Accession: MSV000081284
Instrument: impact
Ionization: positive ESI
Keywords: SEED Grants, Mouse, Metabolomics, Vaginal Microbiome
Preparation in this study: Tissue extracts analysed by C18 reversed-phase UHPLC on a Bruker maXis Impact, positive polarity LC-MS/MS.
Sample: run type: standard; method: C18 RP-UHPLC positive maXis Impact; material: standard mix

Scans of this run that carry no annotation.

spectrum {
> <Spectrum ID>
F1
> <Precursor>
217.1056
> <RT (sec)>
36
215.130=100.00 173.108=28.54 217.108=21.90 200.948=13.20 133.078=13.10 194.947=6.86 158.089=5.18 130.934=4.56 174.111=4.24 158.931=4.19
198.102=4.09 92.050=3.98
}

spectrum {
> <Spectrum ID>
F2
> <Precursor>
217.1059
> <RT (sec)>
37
215.130=100.00 173.109=16.63 133.077=13.29 158.084=12.34 200.949=10.81 174.103=10.58 217.106=8.83 198.102=7.52 158.929=6.94 194.947=6.44
84.959=5.63 176.940=4.64
}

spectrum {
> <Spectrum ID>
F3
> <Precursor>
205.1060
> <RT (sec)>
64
176.108=100.00 177.110=13.06 148.077=12.45 174.985=6.93 205.105=6.44 156.977=6.16 184.974=3.57 174.096=3.11 84.961=2.84 149.081=2.53
}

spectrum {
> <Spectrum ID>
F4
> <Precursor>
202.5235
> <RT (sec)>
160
176.981=100.00 189.998=28.37 194.994=25.93 158.971=18.88 108.045=16.27 174.986=15.09 92.049=13.78 180.047=12.96 132.057=12.41 177.981=11.72
140.963=11.60 160.967=9.79 93.058=9.41 198.055=8.36 156.975=8.11 178.976=7.67 196.992=7.60 156.014=7.10
}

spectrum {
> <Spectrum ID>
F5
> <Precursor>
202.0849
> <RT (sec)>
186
176.981=100.00 194.992=44.41 158.971=31.88 185.975=22.34 140.961=14.97 174.985=13.65 92.050=12.07 108.044=8.62 156.012=7.32 168.967=5.82
156.975=5.80 107.061=5.29 122.952=4.86 199.999=4.71 74.931=4.44 178.980=3.42 187.975=3.37 159.972=2.99
}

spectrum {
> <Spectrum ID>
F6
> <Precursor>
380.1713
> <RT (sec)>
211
206.119=100.00 191.095=41.46 207.121=13.50 331.215=12.52 320.147=7.90 308.908=7.00 175.103=6.57 354.883=5.41 332.217=5.02 192.102=4.16
174.096=4.08 330.389=4.01 368.881=3.97 356.882=3.58 313.203=3.07
}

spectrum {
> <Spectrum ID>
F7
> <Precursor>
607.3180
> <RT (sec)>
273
278.192=100.00 279.195=24.28 233.133=14.32 117.070=2.58 234.136=2.39 105.070=2.15 280.199=2.03
}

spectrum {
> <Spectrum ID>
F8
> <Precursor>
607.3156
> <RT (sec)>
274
278.192=100.00 279.195=21.74 233.133=11.12 234.139=2.52 280.198=2.44 117.071=2.26
}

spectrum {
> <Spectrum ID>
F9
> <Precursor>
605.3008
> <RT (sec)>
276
278.191=100.00 279.195=17.86 233.134=12.12 234.137=2.53
}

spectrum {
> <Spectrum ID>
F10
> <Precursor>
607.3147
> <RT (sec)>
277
278.191=100.00 279.194=26.64 233.132=14.83 280.202=4.09 117.072=2.59 478.820=2.20
}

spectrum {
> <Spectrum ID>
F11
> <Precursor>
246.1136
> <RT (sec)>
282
190.088=100.00 218.119=31.59 239.938=12.37 191.090=9.42 230.941=7.41 200.948=6.33 212.919=5.83 162.093=5.47 188.079=5.47
}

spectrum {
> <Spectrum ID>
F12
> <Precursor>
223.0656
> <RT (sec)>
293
176.981=100.00 194.992=41.14 174.985=21.62 158.972=18.95 209.011=13.02 140.959=9.83 199.995=9.05 191.001=7.68 101.951=6.25 178.982=5.92
156.975=5.60 172.970=5.14
}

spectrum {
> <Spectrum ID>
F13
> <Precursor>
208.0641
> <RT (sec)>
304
184.113=100.00 174.986=56.10 84.960=49.83 184.971=25.29 70.982=19.91 200.946=15.50 176.983=11.19 140.960=10.33 120.979=9.04 192.962=8.40
}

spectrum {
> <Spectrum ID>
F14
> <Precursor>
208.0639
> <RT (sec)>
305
184.113=100.00 174.985=56.54 84.961=32.35 176.983=24.46 185.117=18.21 184.970=16.94 156.081=16.17 138.964=15.28 70.982=13.50 88.994=12.99
120.982=10.19 196.112=10.06
}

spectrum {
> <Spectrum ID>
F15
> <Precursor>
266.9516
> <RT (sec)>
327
212.108=100.00 184.114=93.99 185.116=18.44 213.110=16.19 230.938=10.76 248.942=6.96
}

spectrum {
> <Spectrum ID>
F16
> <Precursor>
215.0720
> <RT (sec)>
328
184.114=100.00 212.108=97.27 213.112=12.29 185.117=9.47 103.007=7.90 121.018=7.82 196.114=7.42 156.080=5.32 84.997=3.34 56.966=2.68
190.049=2.42
}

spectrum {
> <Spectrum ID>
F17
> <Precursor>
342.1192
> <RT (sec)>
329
268.098=100.00 334.098=33.57 328.104=21.81 314.088=19.20 316.087=19.19 269.101=19.09 342.120=16.13 212.108=11.66 286.108=8.21 298.077=6.66
319.100=5.99 335.097=4.95 184.113=4.73 305.084=4.70 333.115=4.62 242.120=3.05 317.094=2.55 270.104=2.26
}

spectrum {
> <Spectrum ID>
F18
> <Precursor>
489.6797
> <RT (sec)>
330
342.119=100.00 328.104=50.93 333.115=34.79 268.098=31.86 314.088=24.41 319.100=12.82 343.122=11.05 388.107=8.59 334.100=8.50 489.680=7.81
269.102=6.00 316.087=5.26 329.106=5.24 305.083=4.32 286.109=2.76 315.091=2.55 378.088=2.48 344.116=2.28
}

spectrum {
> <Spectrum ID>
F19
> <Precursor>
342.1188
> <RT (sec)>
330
268.098=100.00 334.097=35.18 316.087=27.10 328.105=19.75 269.101=18.66 342.119=17.43 314.088=17.35 286.110=8.05 298.079=7.15 335.102=6.84
212.110=6.82 319.097=6.34 292.086=5.65 333.118=4.90 310.096=4.08 305.082=3.87 317.097=3.83 242.122=3.64
}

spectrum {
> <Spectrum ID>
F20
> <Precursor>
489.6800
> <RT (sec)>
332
342.119=100.00 328.104=56.01 333.114=40.92 268.098=35.06 314.089=29.00 343.123=12.38 334.101=9.30 319.101=8.83 388.109=7.66 489.675=6.60
428.855=6.14 329.106=5.10 269.103=4.62 360.076=3.73 342.060=3.59 320.102=3.52 316.085=3.49 333.343=3.43
}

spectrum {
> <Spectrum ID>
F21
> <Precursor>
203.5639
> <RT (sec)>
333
184.113=100.00 185.117=6.40 103.008=5.84 178.978=5.33 156.081=5.02
}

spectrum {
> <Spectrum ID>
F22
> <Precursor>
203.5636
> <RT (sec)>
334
184.114=100.00 196.112=9.56 121.017=8.24 185.117=7.12 156.083=6.45 103.006=5.74 139.031=3.80 56.965=3.62 193.948=3.62 178.981=3.56
128.060=2.97 183.104=2.47 84.996=2.41
}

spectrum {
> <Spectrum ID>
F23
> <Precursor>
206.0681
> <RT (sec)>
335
184.113=100.00 185.117=13.02 121.018=11.65 103.007=9.05 156.081=8.99 196.111=5.14 184.970=4.27 84.996=4.16 139.028=3.58 168.081=3.52
174.984=3.16 84.960=2.20 183.107=2.11
}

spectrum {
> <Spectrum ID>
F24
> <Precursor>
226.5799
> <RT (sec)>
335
212.108=100.00 184.113=89.65 213.112=19.07 184.969=16.80 174.986=15.75 121.018=14.33 200.948=13.28 103.008=9.96 131.974=9.87 185.116=9.30
190.051=9.01
}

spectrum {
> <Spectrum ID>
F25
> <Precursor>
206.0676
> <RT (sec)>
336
184.113=100.00 185.116=11.96 121.019=8.56 156.081=7.64 103.008=6.10 84.960=4.89 196.112=4.76 174.986=4.45 139.029=3.10 167.075=2.89
84.999=2.16 186.117=2.10
}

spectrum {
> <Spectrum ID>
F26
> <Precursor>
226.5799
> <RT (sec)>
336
212.107=100.00 184.113=71.34 200.951=21.62 213.108=20.79 184.969=17.69 103.007=15.10 174.987=12.41 121.017=11.89 119.963=10.86 185.119=9.62
131.975=9.10
}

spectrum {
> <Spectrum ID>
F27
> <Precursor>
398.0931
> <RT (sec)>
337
334.098=100.00 316.087=53.91 298.079=23.12 398.094=19.71 336.120=17.02 335.102=16.35 388.073=8.33 317.089=7.60 346.099=7.09 328.089=7.01
370.061=6.05 280.065=6.03 352.105=4.50 299.079=4.41 378.085=4.10 268.098=4.04 294.103=3.66 389.072=2.84
}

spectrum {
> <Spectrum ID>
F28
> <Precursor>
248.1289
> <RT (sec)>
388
188.072=100.00 216.104=39.92 189.076=12.76 200.948=7.59 248.131=7.23 160.078=7.14 218.118=7.07 206.083=6.42 217.104=5.35 220.097=3.44
190.087=2.81 234.109=2.55 191.945=2.46 132.081=2.26
}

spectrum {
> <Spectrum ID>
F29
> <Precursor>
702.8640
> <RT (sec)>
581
226.953=100.00 158.965=23.62 362.927=12.68 430.915=7.39 90.979=6.67 227.956=6.34 265.962=5.87 605.549=4.07
}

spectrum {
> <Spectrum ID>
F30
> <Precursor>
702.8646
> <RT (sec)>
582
226.953=100.00 158.965=28.44 362.928=20.41 294.940=7.89 90.977=4.06
}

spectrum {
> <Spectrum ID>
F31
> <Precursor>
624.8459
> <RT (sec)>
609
622.029=100.00 623.033=16.46 540.005=10.28 558.018=3.79 477.988=3.36 226.954=2.67 475.992=2.20 455.990=2.00
}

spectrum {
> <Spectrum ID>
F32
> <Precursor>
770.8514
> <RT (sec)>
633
226.953=100.00 362.928=22.52 265.964=17.66 158.964=12.96 430.913=12.59 294.942=6.71 227.956=5.43 90.980=4.23 216.927=2.92 226.900=2.57
129.989=2.08
}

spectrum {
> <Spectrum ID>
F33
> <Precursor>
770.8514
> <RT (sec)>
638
226.952=100.00 362.925=22.94 158.965=18.71 265.962=12.60 430.917=9.83 294.942=9.23 227.957=5.58 90.978=5.24 129.989=4.22 226.911=2.69
320.860=2.66 498.905=2.35
}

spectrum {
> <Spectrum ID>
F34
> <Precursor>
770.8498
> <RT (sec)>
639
226.952=100.00 362.929=19.41 158.964=17.43 430.915=15.05 265.963=11.03 90.977=7.16 294.940=7.07 228.957=2.62
}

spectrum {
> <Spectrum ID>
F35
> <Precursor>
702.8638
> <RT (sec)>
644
226.953=100.00 158.965=17.48 362.926=14.70 294.939=8.11 265.962=5.85 227.958=5.20 129.987=4.70 90.978=4.20 430.910=2.93 226.910=2.86
228.956=2.40
}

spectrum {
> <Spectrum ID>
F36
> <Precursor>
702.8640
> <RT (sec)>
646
226.953=100.00 158.965=25.42 362.928=17.81 265.964=6.99 294.941=6.40 430.914=6.13 90.977=5.91 227.955=4.34 197.976=2.13
}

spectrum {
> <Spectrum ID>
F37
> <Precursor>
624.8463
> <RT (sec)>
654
622.029=100.00 623.031=14.97 540.006=10.44 226.954=7.37 216.924=3.58 477.989=3.32 158.965=2.91 558.016=2.90 455.986=2.41 475.994=2.16
393.974=2.16
}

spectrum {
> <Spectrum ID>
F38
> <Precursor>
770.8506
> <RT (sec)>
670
226.952=100.00 158.965=21.51 362.928=19.53 430.915=13.64 265.962=9.14 294.940=6.41 90.976=5.00 498.904=2.89 129.989=2.59 227.952=2.03
}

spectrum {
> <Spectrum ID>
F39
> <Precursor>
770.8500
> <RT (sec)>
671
226.952=100.00 362.928=23.11 430.914=17.63 158.965=16.69 294.940=8.45 227.954=4.51 90.976=4.46 265.965=4.41 498.902=2.26
}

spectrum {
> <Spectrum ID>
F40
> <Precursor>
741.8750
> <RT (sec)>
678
226.953=100.00 265.963=92.68 158.965=28.59 362.931=17.87 197.977=16.43 129.987=15.77 401.937=13.75 90.978=13.16 200.953=12.63 333.948=7.66
243.946=7.00 216.923=6.22 469.928=6.15 266.967=6.09 430.918=5.76 352.843=5.50
}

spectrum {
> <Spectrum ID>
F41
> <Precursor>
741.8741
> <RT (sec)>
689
265.965=100.00 226.952=83.30 158.964=23.86 129.988=16.06 362.928=14.61 401.940=14.31 90.977=12.74 266.966=11.39 469.928=8.73 294.936=8.48
333.951=5.15 200.954=5.04 430.910=4.47 197.976=4.16
}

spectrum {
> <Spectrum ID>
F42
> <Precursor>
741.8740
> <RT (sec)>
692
265.963=100.00 226.952=72.31 158.966=19.07 129.988=17.21 401.936=13.77 362.929=9.97 197.978=9.92 90.975=7.76 266.967=7.56 227.957=5.14
304.985=4.47 198.958=4.42 228.966=3.91
}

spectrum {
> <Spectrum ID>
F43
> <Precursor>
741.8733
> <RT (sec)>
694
265.962=100.00 226.952=82.62 158.966=22.40 129.987=21.64 362.926=14.31 197.979=11.30 401.939=9.32 90.978=9.22 469.924=6.57 294.936=6.21
266.970=5.24 430.912=5.24 200.951=4.68 333.955=4.68 336.919=3.87
}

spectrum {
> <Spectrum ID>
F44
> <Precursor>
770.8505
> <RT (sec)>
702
226.953=100.00 362.926=27.61 158.966=19.38 430.913=16.63 294.940=9.68 265.963=8.91 90.977=5.70 227.956=3.66 498.904=3.12 431.916=2.85
129.989=2.03
}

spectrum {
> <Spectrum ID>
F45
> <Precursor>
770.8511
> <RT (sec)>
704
226.953=100.00 362.927=19.20 158.966=14.75 430.915=10.53 294.939=6.21 265.964=5.40 90.976=4.16 498.902=2.69 129.989=2.31
}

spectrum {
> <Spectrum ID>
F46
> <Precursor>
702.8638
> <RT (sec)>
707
226.953=100.00 158.965=20.83 362.927=16.04 90.977=7.93 294.940=6.77 265.964=5.14 227.955=4.52 430.917=4.50 129.988=2.11
}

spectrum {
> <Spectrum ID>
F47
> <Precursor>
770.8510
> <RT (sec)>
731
226.953=100.00 362.927=22.09 158.965=18.02 430.914=14.38 294.940=6.41 90.978=4.53 227.957=3.38 498.901=2.89
}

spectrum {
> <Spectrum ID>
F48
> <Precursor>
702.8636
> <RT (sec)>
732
226.953=100.00 158.966=25.10 362.927=15.42 227.956=4.73 430.915=4.60 90.978=4.56 294.939=4.50
}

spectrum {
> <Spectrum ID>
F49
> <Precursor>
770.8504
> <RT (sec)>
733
226.952=100.00 158.965=21.46 362.926=19.34 430.913=13.83 294.942=5.23 90.977=5.04 227.957=3.88 498.904=2.07
}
